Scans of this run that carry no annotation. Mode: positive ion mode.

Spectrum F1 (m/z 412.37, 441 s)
strong (>30%): 81.0704 95.0859 107.0858 109.1014 119.0857 121.1014 135.1168 147.1168 149.1324 161.1325 163.1481 175.1481 177.1638 189.1637 203.1793
medium (5-30%): 123.1170 133.1012 215.1795

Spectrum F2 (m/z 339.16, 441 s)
strong (>30%): 176.9854 187.0061 191.0009
medium (5-30%): 132.9957 144.9954 159.0112 167.0161 169.0320 171.0112 172.9904 173.0269 174.9902 185.0270 189.0056 201.0220 203.0011 205.0164 227.0374

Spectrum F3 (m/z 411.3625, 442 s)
strong (>30%): 81.0704 95.0859 107.0857 109.1013 121.1013 133.1011 135.1167 147.1167 149.1323 161.1322 163.1478 175.1481 177.1637 189.1636 203.1795 215.1796
medium (5-30%): 123.1169 187.1481

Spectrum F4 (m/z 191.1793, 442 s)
strong (>30%): 95.0858 107.0857 121.1012 135.1167 191.1792
medium (5-30%): 55.0548 69.0704 81.0703 83.0860 93.0702 97.1015 109.1013 123.1169 149.1323
weak (<5%): 57.0706 79.0546 111.1169 122.1043

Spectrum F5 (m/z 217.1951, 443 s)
strong (>30%): 95.0859 107.0859 109.1014 119.0857 121.1013 147.1168 161.1324 217.1951
medium (5-30%): 63.9682 69.0704 81.0704 93.0703 105.0702 123.1169 133.1012 135.1168 175.1482 189.1642

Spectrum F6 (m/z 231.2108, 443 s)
strong (>30%): 95.0859 107.0858 109.1015 121.1013 123.1170 135.1169 161.1325 175.1482 231.2108
medium (5-30%): 69.0704 81.0703 93.0702 119.0857 133.1013 137.1326 147.1168 149.1325 189.1639

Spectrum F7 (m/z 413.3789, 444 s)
strong (>30%): 81.0706 95.0861 107.0861 109.1017 121.1016 123.1173 135.1172 149.1327 163.1484 177.1640
medium (5-30%): 69.0706 133.1015 137.1328 161.1331 189.1643 191.1800 203.1800 413.3802

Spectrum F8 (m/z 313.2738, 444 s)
strong (>30%): 57.0342 57.0706 71.0862 85.1017 95.0860
medium (5-30%): 55.0550 67.0549 69.0706 81.0704 83.0860 89.0602 97.1017 103.0761 109.1015 123.1167 313.2755
weak (<5%): 135.1168

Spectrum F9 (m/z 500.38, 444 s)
strong (>30%): 194.1276 399.2872 400.2911 467.3501 468.3531 500.3802
medium (5-30%): 125.0576 126.0652 193.1198 261.1825 262.1884 313.2132 329.2450 347.2558 348.2590 469.3574

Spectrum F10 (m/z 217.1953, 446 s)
strong (>30%): 95.0860 105.0703 107.0859 109.1015 119.0858 121.1014 133.1013 147.1169 161.1326 217.1953
medium (5-30%): 55.0550 69.0705 81.0704 93.0704 123.1171 135.1170 159.1169 175.1483

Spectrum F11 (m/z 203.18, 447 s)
strong (>30%): 95.0860 119.0858 133.1013 147.1169 203.1796
medium (5-30%): 55.0550 69.0705 81.0705 83.0860 93.0704 105.0702 107.0859 109.1015 121.1014 145.1012 161.1326 175.1482
weak (<5%): 135.1167

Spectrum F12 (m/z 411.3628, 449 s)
strong (>30%): 81.0705 95.0861 107.0859 109.1016 119.0858 121.1015 123.1172 133.1014 135.1170 147.1171 149.1327 161.1327 163.1484 175.1484 189.1641 203.1795
medium (5-30%): 177.1641 191.1798

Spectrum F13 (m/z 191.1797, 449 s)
strong (>30%): 95.0859 107.0859 109.1014 121.1013 135.1168 191.1794
medium (5-30%): 55.0550 69.0705 81.0704 83.0860 93.0703 97.1017 119.0857 123.1167 131.0855 133.1013 149.1325 173.1328

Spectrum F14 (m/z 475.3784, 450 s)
strong (>30%): 69.0705 81.0704 93.0704 95.0860 107.0859 109.1015 119.0858 121.1014 123.1171 133.1013 135.1171 147.1168 149.1325 161.1326
medium (5-30%): 137.1325 159.1168 163.1481 173.1330

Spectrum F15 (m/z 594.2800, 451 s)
strong (>30%): 533.2554 534.2584 594.2797
medium (5-30%): 447.2169 460.2248 461.2315 462.2357 505.2209
weak (<5%): 492.2549 506.2240 535.2621

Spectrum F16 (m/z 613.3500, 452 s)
strong (>30%): 513.2511
medium (5-30%): 116.9721 199.0263 217.0368 463.2146 481.1894 484.2114 497.2199 514.2545 515.2673 519.2625 529.2841 589.3385
weak (<5%): 425.1958 426.2055

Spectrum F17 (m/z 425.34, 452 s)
strong (>30%): 81.0704 95.0859 107.0858 109.1015 119.0858 121.1014 123.1169 133.1013 135.1169 147.1168 161.1325 191.1794 203.1795 217.1950
medium (5-30%): 69.0705 149.1326 163.1480 175.1482

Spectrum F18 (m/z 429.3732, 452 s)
strong (>30%): 69.0705 81.0704 83.0861 95.0859 107.0858 109.1015 121.1014 123.1170 137.1326
medium (5-30%): 57.0706 67.0549 96.0893 97.1016 110.1047 111.1171 135.1170 149.1326 163.1482

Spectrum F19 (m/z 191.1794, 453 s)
strong (>30%): 95.0860 107.0859 109.1016 121.1014 135.1169 191.1796
medium (5-30%): 55.0549 64.0505 69.0705 79.0549 81.0704 83.0861 93.0704 97.1016 123.1170 149.1326
weak (<5%): 122.1045 133.1011

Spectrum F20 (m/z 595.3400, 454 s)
strong (>30%): 495.2415 497.2619
medium (5-30%): 64.0432 116.9723 477.2452 479.2095 490.2618 493.2240 496.2449 498.2675 513.2511 515.2673 534.2585 535.2642 571.3292 572.3294
weak (<5%): 463.1757 480.2129

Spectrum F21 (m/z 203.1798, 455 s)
strong (>30%): 95.0858 107.0857 109.1013 119.0855 133.1010 147.1166 161.1322 203.1792
medium (5-30%): 64.0511 67.0548 69.0703 81.0703 93.0701 105.0701 121.1013 123.1169 145.1013 175.1477

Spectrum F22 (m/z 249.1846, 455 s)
strong (>30%): 147.1166 203.1792
medium (5-30%): 81.0703 95.0858 105.0701 107.0855 109.1013 119.0854 121.1013 123.1171 133.1011 161.1322 204.1824 249.1848
weak (<5%): 93.0704 135.1167

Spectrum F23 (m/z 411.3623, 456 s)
strong (>30%): 81.0703 95.0858 107.0858 109.1013 119.0857 121.1012 161.1323 163.1479 177.1635 189.1636
medium (5-30%): 105.0701 123.1168 133.1010 135.1167 147.1166 149.1323 175.1481 203.1793

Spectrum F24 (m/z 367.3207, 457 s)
strong (>30%): 55.0550 57.0706 67.0549 69.0705 71.0862 81.0704 83.0861 93.0703 95.0860 97.1016 107.0859 109.1015 121.1014 135.1169
medium (5-30%): 85.1017 97.0652 123.1169 149.1325

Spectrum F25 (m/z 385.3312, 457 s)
strong (>30%): 57.0706 69.0704 71.0861 81.0704 83.0861 93.0704 95.0861 107.0860 109.1017 119.0859 121.1014 123.1171 133.1013 135.1172 147.1169 149.1324 161.1325
medium (5-30%): 67.0548

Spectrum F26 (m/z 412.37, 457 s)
strong (>30%): 81.0704 95.0860 107.0859 109.1015 121.1014 123.1170 135.1169 149.1326 163.1481 177.1639 189.1638
medium (5-30%): 93.0703 119.0858 133.1014 147.1169 161.1325 175.1482 203.1795

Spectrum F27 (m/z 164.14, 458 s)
strong (>30%): 113.9639 164.1433
medium (5-30%): 72.9377 90.9481 107.0858 131.9743

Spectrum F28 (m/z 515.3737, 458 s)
strong (>30%): 95.0858 109.1014 121.1012 135.1166
medium (5-30%): 81.0703 107.0857 114.0914 123.1168 133.1010 149.1326 161.1324 163.1478 173.1326 181.1220 255.2101 273.2206 279.1572 395.3306

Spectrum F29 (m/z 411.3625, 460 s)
strong (>30%): 81.0702 95.0858 107.0856 109.1013 119.0855 121.1011 123.1168 133.1010 135.1166 147.1165 161.1321 163.1479 189.1635
medium (5-30%): 93.0701 149.1322 175.1480 177.1634 203.1794

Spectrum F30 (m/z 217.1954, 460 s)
strong (>30%): 81.0705 95.0860 107.0860 109.1016 121.1015 123.1171 147.1170 161.1326 217.1953
medium (5-30%): 67.0549 69.0706 93.0704 105.0703 119.0858 133.1013 135.1169 159.1170 175.1483

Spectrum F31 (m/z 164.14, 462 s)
strong (>30%): 113.9639 164.1433
medium (5-30%): 72.9377 90.9481 107.0858 131.9743

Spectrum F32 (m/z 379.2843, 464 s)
strong (>30%): 107.0858 133.1012 161.0961 179.1066
medium (5-30%): 81.0704 93.0703 95.0859 105.0702 109.1014 119.0856 121.0649 135.1168
weak (<5%): 57.0706 123.0441 180.1099

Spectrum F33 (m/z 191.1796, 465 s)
strong (>30%): 93.0703 95.0860 107.0859 109.1015 121.1014 135.1170 191.1795
medium (5-30%): 55.0550 63.9704 67.0549 69.0705 79.0549 81.0704 83.0861 97.1016 123.1169 149.1325
weak (<5%): 135.0807

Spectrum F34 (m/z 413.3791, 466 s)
strong (>30%): 81.0706 95.0862 107.0861 109.1018
medium (5-30%): 83.0863 93.0706 97.1018 119.0861 121.1017 123.1173 133.1016 135.1172 147.1172 149.1328 161.1328 163.1486 177.1641 191.1798

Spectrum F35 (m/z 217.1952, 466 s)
strong (>30%): 95.0860 107.0859 109.1015 121.1014 123.1170 147.1169 161.1326 217.1952
medium (5-30%): 67.0549 69.0705 81.0704 93.0703 105.0703 119.0857 133.1012 135.1170 159.1166 175.1483

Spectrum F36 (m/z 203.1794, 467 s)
strong (>30%): 95.0858 109.1013 119.0856 133.1011 147.1166 161.1324 203.1793
medium (5-30%): 55.0549 67.0548 69.0705 81.0703 91.0545 93.0703 105.0701 107.0857 121.1013 123.1168 175.1479

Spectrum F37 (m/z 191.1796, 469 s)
strong (>30%): 95.0861 107.0859 109.1016 121.1015 135.1170 191.1797
medium (5-30%): 55.0549 69.0706 79.0549 81.0705 83.0862 93.0704 97.1016 123.1171 133.1014 135.0807 149.1327 173.1325

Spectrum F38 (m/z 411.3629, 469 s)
strong (>30%): 81.0705 95.0861 107.0859 109.1016 119.0858 121.1015 135.1170 137.1327 189.1640
medium (5-30%): 93.0705 123.1172 133.1013 147.1170 149.1328 161.1327 163.1484 175.1483 203.1799

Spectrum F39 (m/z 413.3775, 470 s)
strong (>30%): 81.0703 95.0858 107.0857 109.1013 121.1013 123.1168 135.1167 149.1324 163.1479 177.1636
medium (5-30%): 69.0704 93.0702 133.1012 147.1167 175.1479 189.1637 191.1793 203.1792

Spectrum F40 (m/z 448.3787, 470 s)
strong (>30%): 67.0549 69.0704 81.0703 93.0703 95.0859 105.0701 107.0857 109.1014 119.0857 121.1012 133.1014 135.1166 147.1167
medium (5-30%): 55.0549 83.0860 91.0547 97.1015 161.1322

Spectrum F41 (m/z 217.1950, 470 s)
strong (>30%): 95.0859 107.0858 109.1014 121.1013 147.1168 161.1324 217.1951
medium (5-30%): 69.0705 81.0704 93.0703 105.0701 119.0858 123.1170 133.1013 135.1169 159.1169 175.1481 189.1639

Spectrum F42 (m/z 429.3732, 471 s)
strong (>30%): 81.0705 95.0861 107.0860 109.1016 121.1015 123.1172 133.1014 135.1170 147.1169 149.1326 161.1326 163.1485 165.0912 189.1641 191.1797
medium (5-30%): 119.0859 175.1485 203.1798

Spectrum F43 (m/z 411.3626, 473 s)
strong (>30%): 81.0704 95.0859 109.1015 123.1169 137.1325
medium (5-30%): 69.0704 107.0857 119.0856 121.1013 135.1169 147.1167 149.1324 161.1326 163.1482 175.1480 189.1631 191.1794 203.1789

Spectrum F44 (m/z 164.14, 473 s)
strong (>30%): 113.9639 164.1434
medium (5-30%): 72.9377 90.9481 131.9743

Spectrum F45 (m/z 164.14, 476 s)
strong (>30%): 113.9638 164.1432
medium (5-30%): 72.9376 90.9480 131.9742
weak (<5%): 107.0857

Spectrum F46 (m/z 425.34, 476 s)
strong (>30%): 81.0703 95.0858 107.0857 109.1013 121.1012 123.1168 135.1167 137.1323
medium (5-30%): 69.0705 93.0702 119.0856 133.1010 147.1165 149.1324 161.1323 163.1478 189.1638 203.1792

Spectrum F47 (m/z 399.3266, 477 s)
strong (>30%): 69.0704 81.0703 93.0702 95.0858 105.0700 107.0857 109.1013 119.0856 121.1012 123.1168 133.1011 135.1166 147.1167 149.1323 161.1322
medium (5-30%): 145.1010 159.1167 296.2945

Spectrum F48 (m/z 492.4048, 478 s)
strong (>30%): 67.0548 69.0703 81.0703 91.0546 93.0701 95.0857 107.0856 109.1012 119.0855 121.1014 135.1165
medium (5-30%): 57.0704 83.0859 105.0701 133.1010 147.1166 159.1163 161.1321

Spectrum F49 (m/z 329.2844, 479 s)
strong (>30%): 69.0705 81.0705 93.0703 95.0860 105.0704 107.0859 109.1015 119.0857 121.1015 123.1169 133.1014 135.1169 147.1171 149.1326 159.1170 161.1323 163.1481 175.1481

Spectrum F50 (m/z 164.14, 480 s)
strong (>30%): 113.9639 164.1434
medium (5-30%): 72.9377 90.9481 131.9743
weak (<5%): 107.0858

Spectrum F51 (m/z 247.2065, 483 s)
strong (>30%): 81.0706 95.0862 107.0862 109.1018 119.0860 121.1017 123.0810 159.1174 173.1330 175.1487 229.1958 247.2064
medium (5-30%): 123.1173 133.1017 135.1173 137.0966 147.1174 187.1489

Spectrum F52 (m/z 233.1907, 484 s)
strong (>30%): 123.1174 159.1173 161.1330 215.1802 233.1907
medium (5-30%): 81.0707 95.0863 105.0706 107.0863 109.1019 119.0862 121.1018 123.0813 133.1018 145.1016 173.1332 175.1490 216.1833

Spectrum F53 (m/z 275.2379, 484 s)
strong (>30%): 81.0707 95.0863 107.0862 109.1018 121.1018 123.0810 133.1017 135.1174 147.1172 149.1331 187.1486 201.1644 203.1802 257.2272 275.2377
medium (5-30%): 119.0860 123.1175 173.1330

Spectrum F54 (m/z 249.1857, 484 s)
strong (>30%): 55.0551 81.0706 83.0863 93.0706 95.0862 107.0862 109.1018 119.0861 121.1017 133.1016 135.1173 161.0966 179.1072 189.1643 193.1229 249.1857
medium (5-30%): 69.0707 105.0704

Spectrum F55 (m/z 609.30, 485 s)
strong (>30%): 548.2756 549.2783
medium (5-30%): 460.2235 461.2308 462.2374 547.2743 609.2994

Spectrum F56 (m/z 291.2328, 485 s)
strong (>30%): 83.0863 95.0862 107.0862 109.1018 121.1017 135.1173 163.1484
medium (5-30%): 55.0552 63.9857 69.0708 81.0707 93.0705 119.0862 133.1017 147.1171 149.1329 161.1329 221.1541

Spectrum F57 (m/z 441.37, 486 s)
strong (>30%): 64.0658 69.0703 81.0702 93.0701 95.0858 107.0856 109.1012 119.0854 121.1011 123.1167 133.1009 135.1167 147.1164 149.1321 159.1164 161.1320 189.1633 441.3725

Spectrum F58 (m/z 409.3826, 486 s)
strong (>30%): 81.0702 95.0857 109.1012 121.1011 123.1167 137.1322
medium (5-30%): 69.0704 107.0856 133.1011 135.1165 147.1164 149.1322 161.1320 163.1477 189.1634 191.1795 229.1946 409.3857

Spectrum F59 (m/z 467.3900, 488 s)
strong (>30%): 81.0706 95.0862 109.1017 123.1173 137.1328
medium (5-30%): 57.0708 67.0551 69.0707 93.0705 105.0704 107.0861 119.0860 121.1017 133.1016 135.1172 147.1170 149.1328 159.1174

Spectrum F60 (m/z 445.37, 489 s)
strong (>30%): 81.0704 95.0859 109.1014 165.0911
medium (5-30%): 55.0550 57.0706 64.0245 69.0705 83.0859 93.0704 96.0891 97.1016 107.0859 121.1014 123.1169 135.1167 149.1326 205.1226

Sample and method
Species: Euphorbiaceae
Instrument: Q-Exactive Plus
Preparation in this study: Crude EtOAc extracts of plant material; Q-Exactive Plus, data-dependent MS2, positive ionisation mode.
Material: plant crude extract
Setting: New Caledonia
Extract: ethyl acetate
Method: Q-Exactive Plus, ddMS2, positive mode
Study: New Caledonian Euphorbiaceae part1
MassIVE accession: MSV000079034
